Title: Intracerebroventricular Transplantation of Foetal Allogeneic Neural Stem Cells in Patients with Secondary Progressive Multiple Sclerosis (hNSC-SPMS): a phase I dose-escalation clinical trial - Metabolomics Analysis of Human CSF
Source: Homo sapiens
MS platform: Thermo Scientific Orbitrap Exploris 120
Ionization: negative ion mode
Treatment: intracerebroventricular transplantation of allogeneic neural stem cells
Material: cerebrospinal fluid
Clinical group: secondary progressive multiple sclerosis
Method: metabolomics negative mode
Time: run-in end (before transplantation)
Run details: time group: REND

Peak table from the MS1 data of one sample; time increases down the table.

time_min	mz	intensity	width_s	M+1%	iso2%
1.96	161.100	8.0e5	8	-	-
1.96	89.024	7.4e5	11	-	-
1.96	379.156	2.8e5	1	-	-
1.96	226.987	2.6e5	1	-	-
1.96	201.150	1.8e5	2	-	-
1.96	93.021	1.5e5	11	-	-
1.96	302.059	1.2e5	2	-	-
1.97	279.164	9.1e5	1	11	-
1.97	299.026	6.8e5	1	-	-
1.97	138.020	6.3e5	1	-	-
1.97	256.192	1.9e5	1	-	-
1.97	393.172	1.9e5	1	-	-
1.97	369.127	1.3e5	1	-	-
1.97	411.094	1.1e5	1	-	-
1.97	212.129	9.6e4	1	-	-
1.97	325.166	9.3e4	2	-	-
1.97	313.042	8.8e4	1	-	-
1.97	127.897	8.6e4	9	-	-
1.97	115.004	8.3e4	12	-	-
1.98	168.030	4.7e5	3	-	-
1.98	329.233	1.8e5	2	-	-
1.98	212.835	1.4e5	8	-	-
1.98	463.113	1.4e5	17	-	-
1.98	238.102	9.2e4	10	-	-
1.98	114.936	6.4e4	2	-	-
1.98	305.216	8.2e5	2	19	-
1.98	253.075	2.2e5	1	-	-
1.98	256.236	2.1e5	19	-	-
1.98	162.104	8.2e4	5	-	-
1.98	191.056	6.9e4	2	-	-
1.99	329.288	2.3e5	9	22	-
1.99	214.833	1.5e5	6	-	-
1.99	227.202	1.1e5	7	-	-
1.99	332.174	1.0e5	2	-	-
1.99	277.181	8.0e4	2	-	-
1.99	583.256	1.9e5	1	-	-
1.99	443.066	1.6e5	1	-	-
1.99	407.187	1.5e5	2	-	-
1.99	307.155	9.8e4	2	-	-
1.99	171.832	8.9e4	5	-	-
1.99	239.023	8.2e4	1	-	-
1.99	337.184	8.1e4	2	-	-
1.99	303.181	7.9e4	3	-	-
1.99	219.088	6.2e4	6	-	-
2.00	150.002	5.7e5	2	-	-
2.00	129.092	1.8e5	2	-	-
2.00	237.044	1.3e5	1	-	-
2.00	331.213	6.5e4	2	-	-
2.00	401.254	6.2e4	2	-	-
2.00	397.227	8.9e5	1	-	-
2.00	65.015	2.0e5	7	-	-
2.01	363.042	1.1e6	1	22	-
2.01	199.134	7.6e5	2	11	-
2.01	377.058	7.1e5	1	-	-
2.01	353.014	6.3e5	1	-	-
2.01	178.077	5.8e5	1	-	-
2.01	257.176	5.5e5	2	15	-
2.01	441.253	4.8e5	1	-	-
2.01	355.011	3.5e5	1	-	-
2.01	261.098	2.6e5	2	-	-
2.01	321.120	1.9e5	2	-	-
2.01	805.715	1.0e5	2	-	-
2.01	269.212	9.7e4	21	-	-
2.01	357.192	7.8e4	5	-	-
2.01	819.719	6.5e4	2	-	-
2.01	806.050	6.5e4	1	-	-
2.01	85.030	6.4e4	9	-	-
2.01	89.941	6.4e4	8	-	-
2.01	209.118	6.2e4	5	-	-
2.01	275.114	3.7e5	1	-	-
2.01	318.036	2.7e5	1	-	-
2.01	347.011	2.5e5	1	-	-
2.01	415.234	2.2e5	1	-	-
2.01	319.034	2.0e5	1	-	-
2.01	778.560	2.0e5	8	-	-
2.01	335.135	1.7e5	3	-	-
2.01	211.134	1.6e5	2	-	-
2.01	869.675	1.4e5	11	-	-
2.01	269.176	1.3e5	3	-	-
2.01	723.021	1.1e5	1	-	-
2.01	407.280	1.1e5	1	-	-
2.01	261.985	8.4e4	12	-	-
2.01	367.029	6.5e4	2	-	-
2.01	219.103	6.4e4	2	-	-
2.01	420.154	6.3e4	1	-	-
2.01	301.006	1.2e6	1	-	-
2.01	207.106	1.2e6	2	-	-
2.01	221.801	6.9e5	7	-	-
2.01	708.349	5.7e5	1	140	-
2.01	136.863	3.6e5	6	-	-
2.01	409.236	3.5e5	1	25	-
2.01	403.197	2.8e5	2	-	-
2.01	302.005	2.1e5	1	-	-
2.01	389.182	1.8e5	1	-	-
2.01	91.022	1.7e5	1	-	-
2.01	136.967	1.2e5	9	-	-
2.01	138.860	9.6e4	6	-	-
2.01	431.032	9.3e4	2	-	-
2.01	368.219	8.7e4	2	-	-
2.02	179.986	9.0e5	1	-	-
2.02	286.202	7.4e5	1	-	-
2.02	445.296	3.0e5	1	-	-
2.02	272.187	2.9e5	1	-	-
2.02	167.837	2.3e5	9	-	-
2.02	169.087	2.1e5	1	-	-
2.02	291.160	2.0e5	2	-	-
2.02	226.181	1.9e5	1	-	-
2.02	241.108	1.8e5	1	-	-
2.02	134.895	6.0e5	7	-	-
2.02	237.044	4.0e5	1	-	-
2.02	335.117	3.7e5	2	-	-
2.02	169.834	2.3e5	5	-	-
2.02	358.993	1.5e5	2	-	-
2.02	806.585	1.4e5	9	-	-
2.02	147.959	1.3e5	78	-	-
2.02	221.155	1.1e5	1	-	-
2.02	98.907	1.1e5	7	-	-
2.02	445.085	9.2e4	7	-	-
2.02	143.035	6.4e4	4	-	-
2.02	308.198	6.3e4	2	-	-
2.03	337.206	8.6e5	1	-	-
2.03	302.059	5.3e5	1	-	-
2.03	300.026	5.1e5	2	-	-
2.03	303.057	3.8e5	1	-	-
2.03	285.171	2.7e5	2	-	-
2.03	259.119	2.6e5	2	-	-
2.03	277.130	2.2e5	1	-	-
2.03	291.031	1.6e5	2	-	-
2.03	171.832	1.1e5	3	-	-
2.03	524.299	7.3e4	2	-	-
2.03	297.244	7.1e4	8	-	-
2.03	830.592	8.0e5	9	49	-
2.03	223.798	7.7e5	7	-	-
2.03	270.207	6.4e5	1	-	-
2.03	316.075	4.0e5	1	19	-
2.03	225.796	3.9e5	8	12	30
2.03	317.073	3.8e5	1	-	-
2.03	180.957	3.8e5	7	-	-
2.03	226.025	3.3e5	1	-	-
2.03	147.947	2.7e5	10	-	-
2.03	167.020	2.5e5	1	-	-
2.03	269.034	1.9e5	1	-	-
2.03	391.056	1.4e5	1	-	-
2.03	435.251	1.1e5	1	-	-
2.03	876.506	1.0e5	7	-	-
2.03	843.659	1.0e5	7	-	-
2.03	669.175	9.5e4	6	-	-
2.03	392.317	8.6e4	4	-	-
2.03	804.612	8.4e4	8	-	-
2.03	802.597	8.0e4	9	-	-
2.03	314.083	7.9e4	4	-	-
2.03	482.255	7.8e4	6	-	-
2.03	347.094	7.7e4	10	-	-
2.03	594.123	7.5e4	16	-	-
2.03	138.965	7.4e4	8	-	-
2.03	165.056	7.3e4	2	-	-
2.03	581.140	7.3e4	4	-	-
2.03	330.292	6.3e4	4	-	-
2.03	287.186	6.2e4	2	-	-
2.04	134.865	6.9e5	9	-	-
2.04	283.264	6.6e5	13	24	-
2.04	277.144	4.9e5	1	-	-
2.04	427.032	3.0e5	2	21	36
2.04	182.955	1.9e5	7	-	-
2.04	433.012	1.9e5	2	-	-
2.04	175.076	1.9e5	3	-	-
2.04	803.564	1.6e5	8	-	-
2.04	417.156	1.2e5	2	-	-
2.04	412.171	1.1e5	7	-	-
2.04	454.052	6.7e4	3	-	-
2.04	381.232	4.5e5	1	-	-
2.04	366.168	2.4e5	6	-	-
2.04	347.207	7.8e4	3	-	-
2.05	163.076	9.9e5	1	18	-
2.05	417.211	5.6e5	1	20	-
2.05	792.576	4.5e5	8	-	-
2.05	152.035	3.4e5	3	-	-
2.05	313.042	1.7e5	2	-	-
2.05	353.215	1.4e5	3	-	-
2.05	243.160	1.3e5	2	-	-
2.05	810.529	1.2e5	7	-	-
2.05	265.093	8.6e4	2	-	-
2.05	215.165	9.4e5	1	-	-
2.05	366.222	7.4e5	3	-	-
2.05	357.123	4.6e5	5	-	-
2.05	417.322	4.5e5	14	-	-
2.05	227.165	4.3e5	1	11	-
2.05	316.074	4.1e5	1	-	-
2.05	125.900	2.2e5	11	-	-
2.05	366.164	2.2e5	6	-	-
2.05	521.137	2.2e5	19	-	-
2.05	283.050	2.1e5	3	-	-
2.05	655.159	1.5e5	10	59	-
2.05	191.071	1.3e5	2	-	-
2.05	241.002	1.1e5	1	-	-
2.05	269.889	1.1e5	5	-	-
2.05	870.679	1.1e5	7	-	-
2.05	345.228	1.0e5	2	-	-
2.05	285.207	8.9e4	6	-	-
2.05	893.611	7.3e4	1	-	-
